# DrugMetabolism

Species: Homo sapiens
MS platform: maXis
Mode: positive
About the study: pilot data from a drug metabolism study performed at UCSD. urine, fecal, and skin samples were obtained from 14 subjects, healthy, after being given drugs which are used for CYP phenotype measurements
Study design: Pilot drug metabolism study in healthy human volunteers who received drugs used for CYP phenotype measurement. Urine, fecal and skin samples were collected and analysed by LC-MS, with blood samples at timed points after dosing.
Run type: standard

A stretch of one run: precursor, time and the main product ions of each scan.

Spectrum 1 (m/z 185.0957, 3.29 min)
(163.1160 100),(145.1038 35),(181.1270 33),(127.0934 31),(75.0257 11),(93.0354 7),(163.0930 6),(107.0522 5)
(161.0997 5),(145.0770 4)

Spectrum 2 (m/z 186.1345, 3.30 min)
(163.1152 100),(145.1037 31),(181.1271 26),(127.0943 18),(186.1311 18),(164.1182 7),(182.1268 4),(75.0246 4)

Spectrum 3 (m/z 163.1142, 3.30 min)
(163.1154 100),(127.0944 23),(140.0538 19),(75.0244 18),(150.9585 18),(152.0654 16),(79.0183 16)

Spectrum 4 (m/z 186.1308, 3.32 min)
(163.1149 100),(145.1049 43),(127.0942 32),(181.1270 25),(186.1326 24),(75.0248 20),(164.1183 12),(146.1080 10)
(93.0355 6),(182.1335 5)

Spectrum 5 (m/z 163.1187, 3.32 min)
(137.0562 100),(128.0458 50),(145.1039 46),(149.0663 43),(159.0222 43),(140.0533 42),(139.0366 38),(142.0058 32)

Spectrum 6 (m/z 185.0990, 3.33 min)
(163.1165 100),(145.1051 35),(181.1258 21),(127.0936 20),(75.0250 6),(185.1021 6),(164.1178 5)

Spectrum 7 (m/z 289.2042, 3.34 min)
(171.0135 100),(121.0121 94),(153.0043 73),(223.1180 72),(137.0099 68),(239.1127 56),(155.0211 38),(224.1224 17)
(265.0773 16),(219.0748 13)

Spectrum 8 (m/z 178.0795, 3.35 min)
(178.0794 100),(133.0654 8),(163.0021 6),(159.0160 5)

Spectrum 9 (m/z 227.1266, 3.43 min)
(227.1261 100),(215.1075 14),(125.1352 12),(185.1020 9),(225.0450 6),(163.0005 5)

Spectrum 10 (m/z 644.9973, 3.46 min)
(386.0308 100),(476.8979 90),(380.9927 81),(620.0067 70),(642.4202 61),(399.0175 56),(422.8961 54),(508.9851 51)
(542.9973 49),(174.8798 47)

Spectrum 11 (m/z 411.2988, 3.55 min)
(411.3044 100),(353.2371 12),(346.9109 12),(395.3098 11),(377.2944 11),(409.2288 11),(394.2922 11),(385.8171 10)
(314.1185 9),(302.9018 9)

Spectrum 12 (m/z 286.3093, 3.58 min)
(131.0858 100),(239.1253 100),(83.0212 89),(160.9253 81),(256.0323 81),(158.1982 73),(284.2870 54)

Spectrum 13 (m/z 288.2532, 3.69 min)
(288.2572 100),(242.2493 20),(265.0801 12),(98.9867 7),(171.0157 7),(186.2256 7),(210.0908 6),(243.1976 6)
(116.0505 6),(243.2494 6)

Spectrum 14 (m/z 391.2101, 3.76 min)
(391.2128 100),(249.1542 14),(76.1107 13),(163.0005 13),(348.8336 13),(233.0251 11),(317.2914 10),(333.9589 10)
(157.0846 10),(345.1017 10)

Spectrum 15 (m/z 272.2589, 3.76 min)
(254.2505 100),(272.2610 97),(255.2521 20)

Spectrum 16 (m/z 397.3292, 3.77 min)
(397.3265 100),(379.3156 98),(380.3170 26),(196.8622 12),(395.3095 12),(140.0665 12),(208.2197 11),(144.9933 11)
(265.1334 10),(355.1500 10)

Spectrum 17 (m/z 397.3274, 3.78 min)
(379.3118 100),(397.3262 62),(380.3145 13),(381.3026 10),(284.1572 9),(296.9081 8),(376.9897 8),(296.8719 7)
(333.2125 7),(317.1719 7)

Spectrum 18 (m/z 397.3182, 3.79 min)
(379.3143 100),(397.3224 92),(380.3169 66),(395.2239 19),(395.3010 18),(379.2254 12),(381.3162 12),(343.2021 12)
(254.9432 11),(277.8203 11)

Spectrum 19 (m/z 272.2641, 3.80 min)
(254.2496 100),(255.2475 22),(256.2737 17),(225.2407 9),(254.3158 9)

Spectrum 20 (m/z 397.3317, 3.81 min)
(379.3148 100),(380.3152 34),(381.3142 25),(137.0597 23),(322.3272 15),(127.0730 14),(321.2279 14),(379.2317 14)
(395.2401 13),(296.8670 12)

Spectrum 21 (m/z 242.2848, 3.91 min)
(242.2871 100),(77.0064 9),(109.0997 8),(111.0807 7),(149.0547 6),(111.1146 6),(200.8904 6),(172.9920 4)

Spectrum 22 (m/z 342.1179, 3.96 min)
(268.1009 100),(342.1203 63),(333.1138 60),(327.0824 27),(319.0982 23),(314.0852 23),(270.1039 19),(323.2365 17)
(298.0759 17),(333.2913 15)

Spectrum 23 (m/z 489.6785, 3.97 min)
(489.6784 100),(342.1177 81),(333.1129 36),(268.0973 17),(328.1014 13),(343.1213 8),(319.0976 7),(314.0862 5)
(280.0642 4),(334.1166 4)

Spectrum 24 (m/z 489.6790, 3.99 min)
(489.6793 100),(342.1196 70),(333.1130 38),(268.0977 18),(343.1175 11),(328.1071 9),(319.0949 6),(314.0870 5)
(316.0861 4),(298.0759 4)

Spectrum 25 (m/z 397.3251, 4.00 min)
(336.1228 100),(397.3250 66),(379.3181 58),(380.3207 23),(337.1262 16),(381.3022 7),(388.0710 6),(334.0861 5)
(298.0764 5),(395.2388 4)

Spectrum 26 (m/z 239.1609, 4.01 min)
(215.0704 100),(239.1612 38),(224.0728 20),(217.0444 14),(220.1027 12),(135.1204 12),(213.0766 11),(136.9625 10)
(194.1666 10),(204.0606 10)

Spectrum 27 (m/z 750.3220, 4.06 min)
(336.1208 100),(437.1919 28),(338.1295 14),(438.1969 9),(139.9880 5),(320.8624 5),(666.0388 5),(377.1534 5)
(649.0345 5),(582.7180 4)

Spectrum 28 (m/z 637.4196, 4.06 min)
(336.1210 100),(337.1241 25),(336.8495 13),(546.0319 10),(243.0804 10),(338.1194 8),(383.3364 8),(337.0545 8)
(598.4930 7),(404.9657 7)

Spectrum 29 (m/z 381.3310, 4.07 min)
(381.3323 100),(145.0441 9),(363.3193 8),(379.2256 8),(259.1187 6),(360.6630 6),(180.0725 6),(357.3328 6)
(253.9489 5),(109.1025 5)

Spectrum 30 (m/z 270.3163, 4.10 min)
(270.3177 100),(186.2233 14),(223.1485 2),(223.8899 2),(258.7179 2),(210.9091 1),(170.9821 1),(211.7980 1)
(83.0822 1),(244.0362 1)
